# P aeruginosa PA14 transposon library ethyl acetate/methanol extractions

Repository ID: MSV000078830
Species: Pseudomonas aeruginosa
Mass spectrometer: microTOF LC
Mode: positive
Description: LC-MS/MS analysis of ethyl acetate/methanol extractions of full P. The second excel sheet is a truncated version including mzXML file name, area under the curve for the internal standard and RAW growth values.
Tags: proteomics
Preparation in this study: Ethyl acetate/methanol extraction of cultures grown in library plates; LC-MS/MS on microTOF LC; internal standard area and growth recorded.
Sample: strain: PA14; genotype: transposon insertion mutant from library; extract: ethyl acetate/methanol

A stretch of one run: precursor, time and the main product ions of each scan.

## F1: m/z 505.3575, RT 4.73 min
{"peaks": [[111.118, 101], [135.118, 124], [153.127, 999], [154.132, 55], [171.138, 281], [189.144, 47]]}

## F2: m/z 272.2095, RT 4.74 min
{"peaks": [[120.053, 236], [146.063, 198], [147.069, 221], [159.068, 999], [160.081, 160], [168.081, 290], [172.078, 496], [173.080, 191], [174.092, 221], [175.066, 526], [176.074, 160], [184.076, 572], [185.081, 404], [186.061, 633], [188.068, 351], [200.070, 259], [202.084, 221], [211.939, 244], [270.186, 724], [270.311, 221]]}

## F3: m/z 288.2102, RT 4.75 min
{"peaks": [[146.060, 109], [147.070, 173], [174.055, 42], [175.065, 999], [176.069, 161], [186.056, 364], [188.072, 375], [189.078, 84], [202.087, 57], [286.185, 345]]}

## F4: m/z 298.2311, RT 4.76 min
{"peaks": [[145.052, 56], [158.061, 98], [159.070, 952], [160.074, 137], [172.078, 999], [173.083, 246], [183.071, 58], [184.075, 83], [185.086, 66], [186.091, 105], [198.093, 87], [199.100, 73], [210.092, 48], [296.202, 172]]}

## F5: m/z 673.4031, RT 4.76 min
{"peaks": [[129.050, 68], [162.079, 53], [169.058, 43], [177.049, 43], [185.011, 64], [188.062, 70], [211.132, 164], [227.094, 77], [257.111, 75], [260.155, 55], [315.106, 628], [333.120, 164], [335.135, 57], [354.833, 45], [357.197, 47], [364.260, 64], [381.142, 60], [381.261, 999], [382.265, 217], [443.683, 47], [467.283, 64], [503.245, 277], [504.238, 43], [505.249, 62], [527.318, 313], [561.302, 72], [606.264, 45], [671.343, 49]]}

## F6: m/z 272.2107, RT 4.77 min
{"peaks": [[147.067, 199], [157.079, 165], [159.066, 794], [160.077, 192], [168.083, 285], [171.070, 172], [172.075, 649], [173.085, 159], [174.059, 298], [184.080, 999], [185.085, 377], [186.051, 318], [187.111, 126], [188.080, 126], [202.090, 185], [242.157, 192], [257.121, 159], [270.188, 622]]}

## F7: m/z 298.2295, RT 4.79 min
{"peaks": [[130.063, 51], [145.051, 66], [146.056, 42], [158.062, 45], [159.068, 999], [160.073, 180], [172.076, 523], [173.080, 186], [175.063, 91], [180.081, 47], [183.070, 203], [184.077, 306], [185.087, 128], [186.095, 161], [196.082, 80], [198.092, 122], [200.096, 42], [210.091, 173], [211.098, 124], [212.112, 45], [224.110, 56], [225.116, 51], [296.202, 609]]}

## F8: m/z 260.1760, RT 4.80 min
{"peaks": [[105.056, 79], [119.070, 115], [146.062, 283], [147.067, 447], [159.070, 118], [162.063, 79], [175.063, 999], [176.058, 92], [177.057, 66], [186.057, 79], [188.071, 174], [189.086, 72], [190.073, 89], [203.007, 69], [230.111, 115]]}

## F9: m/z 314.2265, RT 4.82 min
{"peaks": [[146.059, 157], [158.061, 148], [159.068, 999], [160.074, 240], [162.058, 107], [171.070, 44], [172.077, 447], [173.082, 127], [174.058, 151], [175.064, 369], [176.070, 148], [183.066, 66], [184.077, 223], [185.089, 72], [186.089, 148], [188.071, 164], [196.077, 45], [198.091, 137], [200.100, 44], [202.085, 69], [211.097, 70], [212.108, 82], [216.106, 100], [226.122, 80], [230.118, 48], [240.143, 44], [296.203, 109], [312.233, 172]]}

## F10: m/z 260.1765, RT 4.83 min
{"peaks": [[112.048, 121], [130.065, 80], [132.072, 127], [146.063, 280], [147.071, 216], [158.063, 86], [159.074, 86], [172.106, 70], [174.059, 102], [175.064, 999], [176.066, 251], [186.061, 102], [188.071, 229], [199.165, 67], [202.081, 86], [203.142, 70], [258.151, 83]]}

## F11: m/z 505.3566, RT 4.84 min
{"peaks": [[81.071, 86], [85.103, 95], [86.023, 72], [97.068, 235], [107.084, 109], [109.112, 77], [111.119, 69], [112.122, 103], [135.118, 287], [152.079, 55], [153.130, 999], [154.134, 132], [155.136, 77], [171.140, 683], [172.140, 83], [239.082, 55], [251.116, 80]]}

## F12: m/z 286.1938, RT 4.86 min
{"peaks": [[146.062, 124], [147.068, 101], [174.055, 63], [175.064, 433], [176.069, 62], [186.057, 999], [187.058, 70], [188.072, 189], [189.078, 59], [200.072, 77], [201.077, 58], [202.087, 65]]}
